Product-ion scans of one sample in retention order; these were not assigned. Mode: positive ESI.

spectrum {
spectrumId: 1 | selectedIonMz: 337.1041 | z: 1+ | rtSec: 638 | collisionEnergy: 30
#mass  INTENSITY
89.8857  6
92.9546  6
107.0260  6
201.2238  6
213.2734  37
263.0520  6
277.3092  6
337.1035  100
}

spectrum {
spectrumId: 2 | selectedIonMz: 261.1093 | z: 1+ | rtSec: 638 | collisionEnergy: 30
#mass  INTENSITY
52.0224  3
69.9116  3
88.0775  3
107.8919  3
111.9334  3
113.1349  3
211.9552  6
211.9675  19
261.1092  100
}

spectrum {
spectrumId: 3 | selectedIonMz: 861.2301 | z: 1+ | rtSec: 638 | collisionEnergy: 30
#mass  INTENSITY
99.9074  93
145.1295  86
145.8994  87
169.2163  90
208.2239  97
249.1036  100
367.1382  93
371.0053  85
520.5463  96
555.9390  97
556.7806  100
700.2137  95
}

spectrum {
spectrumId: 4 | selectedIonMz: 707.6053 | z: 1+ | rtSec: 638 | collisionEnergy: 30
#mass  INTENSITY
78.6208  3
78.6237  2
161.8379  1
176.8979  1
210.6218  2
210.6345  3
302.5630  1
707.6044  100
}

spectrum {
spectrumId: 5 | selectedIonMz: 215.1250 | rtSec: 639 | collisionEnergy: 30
#mass  INTENSITY
70.9553  7
86.9922  8
88.9022  8
99.0420  17
111.0082  9
116.8565  6
132.0673  8
210.8089  7
215.1253  100
}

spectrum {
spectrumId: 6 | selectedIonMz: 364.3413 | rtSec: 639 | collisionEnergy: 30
#mass  INTENSITY
89.0601  100
99.8647  37
124.0854  35
151.0960  73
248.2798  39
296.7386  37
297.8698  38
}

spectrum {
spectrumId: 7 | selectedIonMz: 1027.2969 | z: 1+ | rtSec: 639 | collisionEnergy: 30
#mass  INTENSITY
88.1248  62
146.1229  63
181.8877  70
182.2096  73
201.0350  59
276.8625  66
444.0979  71
577.7413  69
699.1561  100
734.9669  71
736.9574  61
739.8118  65
962.1336  78
}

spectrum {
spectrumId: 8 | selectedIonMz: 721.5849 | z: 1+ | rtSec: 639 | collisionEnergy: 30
#mass  INTENSITY
50.9340  14
53.0278  12
62.9898  13
135.0301  12
494.7708  15
699.1505  22
721.5818  100
}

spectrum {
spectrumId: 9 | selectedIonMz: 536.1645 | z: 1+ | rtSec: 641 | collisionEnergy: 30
#mass  INTENSITY
91.0581  8
97.9785  9
132.9361  8
145.8718  11
149.0449  24
167.0553  30
281.0508  24
289.2280  9
299.0611  100
320.9785  10
344.9760  14
359.0272  12
436.4738  9
}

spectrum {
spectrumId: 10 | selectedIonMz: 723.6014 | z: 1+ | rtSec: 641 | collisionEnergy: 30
#mass  INTENSITY
59.0610  10
63.0295  1
127.1486  1
131.8981  1
161.8566  1
236.1934  1
381.3826  1
454.8441  1
637.5396  1
699.6627  1
700.5980  1
723.5992  100
}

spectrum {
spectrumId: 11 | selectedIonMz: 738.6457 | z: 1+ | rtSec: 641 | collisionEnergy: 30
#mass  INTENSITY
86.0968  5
184.0730  100
}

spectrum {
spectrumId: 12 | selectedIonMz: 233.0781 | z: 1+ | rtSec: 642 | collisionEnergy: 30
#mass  INTENSITY
50.9616  19
101.9891  21
141.8993  18
153.1499  19
233.0778  100
}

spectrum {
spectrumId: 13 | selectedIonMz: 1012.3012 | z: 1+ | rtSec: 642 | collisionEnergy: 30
#mass  INTENSITY
188.9402  27
197.9032  29
213.7914  100
213.8036  51
213.8091  30
268.0075  28
330.7531  31
371.6518  27
531.8267  34
934.1863  31
}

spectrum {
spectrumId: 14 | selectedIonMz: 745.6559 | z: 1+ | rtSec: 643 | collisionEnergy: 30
#mass  INTENSITY
59.0610  19
60.0563  10
60.0814  8
86.0968  5
105.0700  6
117.0700  3
122.0966  3
131.0854  4
184.0730  100
185.0765  13
355.2992  6
384.3252  56
385.3271  8
386.3410  14
387.3443  13
401.3512  21
}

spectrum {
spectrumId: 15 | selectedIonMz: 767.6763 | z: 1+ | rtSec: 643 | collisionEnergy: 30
#mass  INTENSITY
83.0608  100
386.3413  6
}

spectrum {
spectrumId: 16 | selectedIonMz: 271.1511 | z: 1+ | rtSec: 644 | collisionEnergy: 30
#mass  INTENSITY
64.9824  3
167.1040  5
189.1024  4
197.9939  3
211.0935  10
217.9016  4
229.1035  15
261.0982  3
271.1510  100
}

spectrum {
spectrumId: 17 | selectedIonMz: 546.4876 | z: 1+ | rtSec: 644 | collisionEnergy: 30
#mass  INTENSITY
133.0647  10
212.7937  57
289.0456  10
303.1055  10
306.8217  10
329.9738  10
360.9746  9
528.4755  24
546.4865  100
}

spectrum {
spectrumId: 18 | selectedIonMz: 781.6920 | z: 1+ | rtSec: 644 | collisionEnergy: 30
#mass  INTENSITY
97.0763  100
184.0730  7
}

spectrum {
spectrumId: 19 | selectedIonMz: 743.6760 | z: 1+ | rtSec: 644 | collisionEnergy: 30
#mass  INTENSITY
59.0610  100
184.0731  3
211.1922  11
}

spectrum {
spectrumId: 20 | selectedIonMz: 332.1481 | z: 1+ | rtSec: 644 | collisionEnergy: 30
#mass  INTENSITY
137.0361  5
149.0595  100
162.0823  5
194.0046  5
212.0312  15
212.0459  24
232.1086  5
234.8651  5
240.2678  8
}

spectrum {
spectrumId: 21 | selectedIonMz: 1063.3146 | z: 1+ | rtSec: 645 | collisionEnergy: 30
#mass  INTENSITY
83.0608  100
91.0578  5
189.1493  4
211.0352  6
211.0535  40
354.1140  4
359.0618  5
408.7332  4
472.7228  4
642.0173  4
651.6147  4
}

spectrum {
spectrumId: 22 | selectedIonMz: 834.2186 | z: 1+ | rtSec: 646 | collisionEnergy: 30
#mass  INTENSITY
73.0473  55
91.0577  43
114.0735  4
149.0446  7
167.0552  10
184.0731  14
223.0632  49
225.0424  21
227.0215  3
268.9778  8
281.0504  15
285.0090  69
299.0610  74
341.0169  9
355.0690  100
359.0276  47
}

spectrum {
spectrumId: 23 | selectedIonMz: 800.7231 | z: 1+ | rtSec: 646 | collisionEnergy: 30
#mass  INTENSITY
58.0657  58
97.0762  3
99.0805  4
116.1070  100
122.0961  3
184.0733  4
258.9112  3
384.3244  19
386.3406  27
404.2152  3
576.1165  3
619.9669  3
700.0930  5
796.8260  3
}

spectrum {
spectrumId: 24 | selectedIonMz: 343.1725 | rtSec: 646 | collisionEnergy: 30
#mass  INTENSITY
56.9377  15
63.0566  15
105.0337  54
105.1451  15
117.0031  15
160.1671  16
162.0075  16
163.0750  100
175.1728  13
181.8155  15
192.8701  16
211.0936  17
258.7956  17
277.8646  14
280.7017  14
283.1152  41
301.1247  41
343.1718  51
}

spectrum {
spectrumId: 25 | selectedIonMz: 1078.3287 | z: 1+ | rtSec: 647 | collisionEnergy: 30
#mass  INTENSITY
96.1169  7
97.0763  100
106.8850  7
119.1212  7
121.1547  6
401.7958  7
466.7054  6
494.0599  8
949.6115  7
}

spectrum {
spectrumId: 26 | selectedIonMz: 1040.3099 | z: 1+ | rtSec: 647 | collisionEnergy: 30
#mass  INTENSITY
91.0576  59
285.0085  91
356.2867  58
359.0287  100
419.4333  60
504.1781  62
750.7007  62
}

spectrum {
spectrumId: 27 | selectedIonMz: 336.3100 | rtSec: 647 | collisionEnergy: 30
#mass  INTENSITY
51.9762  11
54.0030  10
89.0602  54
103.9899  11
106.9825  14
128.9971  11
151.0962  26
211.9821  100
274.2086  13
323.1246  11
}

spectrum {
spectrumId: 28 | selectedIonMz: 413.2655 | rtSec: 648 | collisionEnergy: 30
#mass  INTENSITY
64.0415  100
85.0818  90
193.8720  81
216.1360  87
392.1140  97
403.4000  81
}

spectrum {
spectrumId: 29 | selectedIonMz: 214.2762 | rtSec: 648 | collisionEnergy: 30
#mass  INTENSITY
77.1111  28
91.9538  24
126.9938  25
191.0236  100
}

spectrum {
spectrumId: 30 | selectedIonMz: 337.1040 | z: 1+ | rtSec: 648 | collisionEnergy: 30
#mass  INTENSITY
59.0557  14
248.8978  13
337.1041  100
}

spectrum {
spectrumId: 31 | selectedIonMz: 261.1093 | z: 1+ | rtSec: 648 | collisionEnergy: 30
#mass  INTENSITY
80.8814  5
82.0513  6
94.8694  6
175.1176  6
199.1317  5
199.9741  6
211.9629  50
261.1093  100
}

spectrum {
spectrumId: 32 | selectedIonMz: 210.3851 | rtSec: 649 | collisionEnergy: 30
#mass  INTENSITY
59.0498  23
62.9742  15
66.8949  17
92.9863  15
164.9295  16
168.0766  100
193.1327  22
}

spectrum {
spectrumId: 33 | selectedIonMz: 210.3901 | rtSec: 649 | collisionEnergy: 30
#mass  INTENSITY
52.0597  17
55.0051  15
59.0496  22
80.9964  16
145.9665  16
157.1378  18
165.1377  17
168.0763  100
180.7951  15
183.1183  16
193.1332  31
}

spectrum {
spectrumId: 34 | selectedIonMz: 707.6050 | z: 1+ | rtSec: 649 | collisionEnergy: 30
#mass  INTENSITY
176.8978  1
184.0730  5
185.0761  1
186.0783  1
707.6044  100
}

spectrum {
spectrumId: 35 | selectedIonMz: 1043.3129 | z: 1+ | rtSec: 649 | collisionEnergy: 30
#mass  INTENSITY
73.0472  100
91.0575  87
102.8803  46
227.7969  58
229.0259  53
285.0090  69
298.9606  51
355.0694  62
356.0702  56
359.0258  92
699.4973  65
699.5585  63
939.9149  61
}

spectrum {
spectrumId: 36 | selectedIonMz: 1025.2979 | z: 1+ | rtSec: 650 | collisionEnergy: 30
#mass  INTENSITY
86.8962  45
188.9350  58
245.1314  46
246.2271  52
423.3637  51
484.4064  50
498.2444  48
632.3892  49
699.6669  100
745.3218  53
}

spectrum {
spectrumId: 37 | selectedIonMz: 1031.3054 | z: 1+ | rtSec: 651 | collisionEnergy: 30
#mass  INTENSITY
118.0330  80
178.8808  100
200.9408  93
217.8256  97
293.7851  100
307.9408  86
323.8362  96
341.2950  97
436.4207  84
590.7630  93
775.0421  88
}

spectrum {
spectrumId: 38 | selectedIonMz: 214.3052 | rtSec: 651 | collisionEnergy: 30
#mass  INTENSITY
95.0857  37
102.1373  27
153.1502  26
161.8503  32
191.0235  100
194.1471  26
203.7713  23
}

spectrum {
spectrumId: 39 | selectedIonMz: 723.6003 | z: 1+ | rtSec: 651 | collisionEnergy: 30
#mass  INTENSITY
59.0609  7
79.9516  1
79.9698  1
204.8092  1
209.9828  1
294.9797  1
335.1661  1
338.8506  1
649.4061  1
700.0471  2
723.5994  100
}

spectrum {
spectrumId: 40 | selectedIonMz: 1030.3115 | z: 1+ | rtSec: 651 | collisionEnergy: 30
#mass  INTENSITY
151.1463  71
357.2870  66
416.7033  69
504.0997  80
614.7275  82
654.6700  74
698.3621  82
700.0320  100
892.2067  65
}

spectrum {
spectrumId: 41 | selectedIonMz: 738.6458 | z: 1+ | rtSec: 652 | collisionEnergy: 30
#mass  INTENSITY
86.0968  5
184.0730  100
}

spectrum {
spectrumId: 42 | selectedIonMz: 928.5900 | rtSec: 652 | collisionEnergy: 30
#mass  INTENSITY
73.9320  44
81.0708  48
122.8706  45
237.1836  61
276.0783  51
364.8445  64
408.2364  50
621.7832  63
701.0355  57
702.0193  100
806.7260  61
}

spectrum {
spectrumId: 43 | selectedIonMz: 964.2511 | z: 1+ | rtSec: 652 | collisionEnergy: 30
#mass  INTENSITY
73.0473  70
91.0577  79
149.0446  35
167.0551  66
168.0549  7
221.0838  25
225.0423  39
239.0944  52
240.0949  15
281.0504  16
282.0504  8
285.0087  32
286.0090  10
299.0610  100
300.0612  38
341.0173  10
344.9753  15
345.9750  7
355.0691  23
359.0277  62
360.0284  34
645.4872  7
}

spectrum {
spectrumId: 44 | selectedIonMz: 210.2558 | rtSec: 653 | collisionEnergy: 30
#mass  INTENSITY
72.0967  15
77.9974  16
90.0372  13
147.9487  16
161.9665  18
168.0766  100
193.1331  20
202.0579  15
}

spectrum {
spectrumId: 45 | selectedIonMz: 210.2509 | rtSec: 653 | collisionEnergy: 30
#mass  INTENSITY
168.0765  100
191.1487  16
}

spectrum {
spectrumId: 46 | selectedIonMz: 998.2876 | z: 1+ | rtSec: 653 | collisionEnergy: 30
#mass  INTENSITY
73.0473  72
91.0577  19
149.0446  26
167.0551  11
221.0838  6
223.0632  17
225.0424  12
239.0943  6
266.9983  9
268.9777  7
281.0503  20
285.0089  68
299.0609  51
324.9854  4
341.0170  30
344.9753  5
355.0690  100
359.0275  67
415.0352  4
429.0871  5
}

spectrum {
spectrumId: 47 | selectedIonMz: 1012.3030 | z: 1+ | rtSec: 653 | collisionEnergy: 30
#mass  INTENSITY
73.0473  31
91.0577  37
149.0451  7
161.9429  6
167.0553  17
197.9377  6
201.2307  6
210.0680  100
212.0552  6
223.0632  14
225.0426  13
266.0001  6
281.0503  8
285.0095  47
299.0612  38
341.0174  9
355.0691  61
359.0271  65
603.7322  7
}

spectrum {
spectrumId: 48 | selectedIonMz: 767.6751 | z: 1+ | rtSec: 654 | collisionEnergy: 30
#mass  INTENSITY
83.0608  100
184.0729  3
386.3408  7
}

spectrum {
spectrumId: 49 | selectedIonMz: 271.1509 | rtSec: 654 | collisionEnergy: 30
#mass  INTENSITY
95.0856  7
109.1014  7
186.8280  6
186.9237  5
203.9087  5
211.0934  13
229.1045  19
271.1512  100
}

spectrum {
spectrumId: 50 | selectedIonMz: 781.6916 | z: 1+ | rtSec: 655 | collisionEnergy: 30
#mass  INTENSITY
97.0763  100
184.0730  10
}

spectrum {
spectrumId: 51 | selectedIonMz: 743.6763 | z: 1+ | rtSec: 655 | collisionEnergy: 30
#mass  INTENSITY
59.0610  100
184.0732  6
384.3249  3
700.4375  4
}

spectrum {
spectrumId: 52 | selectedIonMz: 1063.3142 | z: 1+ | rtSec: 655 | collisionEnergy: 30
#mass  INTENSITY
83.0608  100
}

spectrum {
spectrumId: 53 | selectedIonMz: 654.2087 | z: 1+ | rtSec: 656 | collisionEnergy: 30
#mass  INTENSITY
73.0473  13
91.0576  20
138.0056  10
149.0451  9
167.0552  16
196.8654  10
223.0632  61
225.0426  21
281.0516  14
285.0095  21
299.0612  100
319.8329  11
355.0689  92
494.7446  12
603.6649  12
624.7239  10
626.6490  13
}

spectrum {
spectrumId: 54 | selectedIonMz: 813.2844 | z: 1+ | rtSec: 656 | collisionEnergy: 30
#mass  INTENSITY
59.0641  46
86.0967  77
92.9939  53
100.9241  55
101.8710  54
129.1021  59
144.1898  53
192.1769  53
247.8870  47
263.9509  52
267.7326  56
429.9152  56
503.8318  55
616.1868  55
699.9667  100
}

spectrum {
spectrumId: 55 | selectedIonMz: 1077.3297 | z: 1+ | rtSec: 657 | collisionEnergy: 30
#mass  INTENSITY
97.0763  100
214.0854  6
}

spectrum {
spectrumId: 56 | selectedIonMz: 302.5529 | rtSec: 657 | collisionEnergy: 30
#mass  INTENSITY
140.0341  89
182.0807  100
217.7733  87
}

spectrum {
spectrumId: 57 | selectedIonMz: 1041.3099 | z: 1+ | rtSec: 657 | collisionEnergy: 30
#mass  INTENSITY
73.0473  64
91.0578  74
149.0445  15
167.0553  38
211.9265  87
223.0627  16
225.0431  15
239.0941  15
285.0085  66
286.0094  19
299.0609  29
344.9758  33
345.9763  14
355.0699  22
356.0679  17
359.0278  100
360.0279  61
393.1230  10
400.9840  14
415.0347  18
418.9956  14
419.9952  16
}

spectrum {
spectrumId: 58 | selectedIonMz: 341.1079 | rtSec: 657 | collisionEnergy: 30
#mass  INTENSITY
144.8953  3
199.8360  3
210.0458  65
213.7784  4
218.1640  4
224.1810  3
281.0511  15
299.0611  100
}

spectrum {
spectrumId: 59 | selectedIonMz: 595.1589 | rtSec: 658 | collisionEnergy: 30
#mass  INTENSITY
50.9112  21
69.0452  58
73.0472  94
91.0576  100
113.8494  27
154.9372  25
170.8832  22
285.0097  37
287.0063  24
294.8032  25
301.0586  34
318.7269  22
373.1100  22
486.4734  26
514.4140  25
}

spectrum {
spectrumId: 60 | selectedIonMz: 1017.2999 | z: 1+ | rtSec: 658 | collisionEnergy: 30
#mass  INTENSITY
113.8772  7
153.0162  8
161.9480  7
174.0076  7
188.1858  8
210.0811  29
210.0942  100
}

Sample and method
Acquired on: Thermo Q Exactive HF-X Orbitrap
Study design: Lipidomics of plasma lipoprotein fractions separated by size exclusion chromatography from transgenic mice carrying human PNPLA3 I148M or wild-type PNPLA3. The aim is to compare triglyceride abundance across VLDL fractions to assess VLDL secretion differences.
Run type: pooled QC
Method: reversed phase C30, polarity switching
This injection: chromatography: Reversed phase; Thermo Accucore C30 (150 x 2.1 mm, 2.6 µm); material: Blood (plasma); sec fraction: QC Pool
Study: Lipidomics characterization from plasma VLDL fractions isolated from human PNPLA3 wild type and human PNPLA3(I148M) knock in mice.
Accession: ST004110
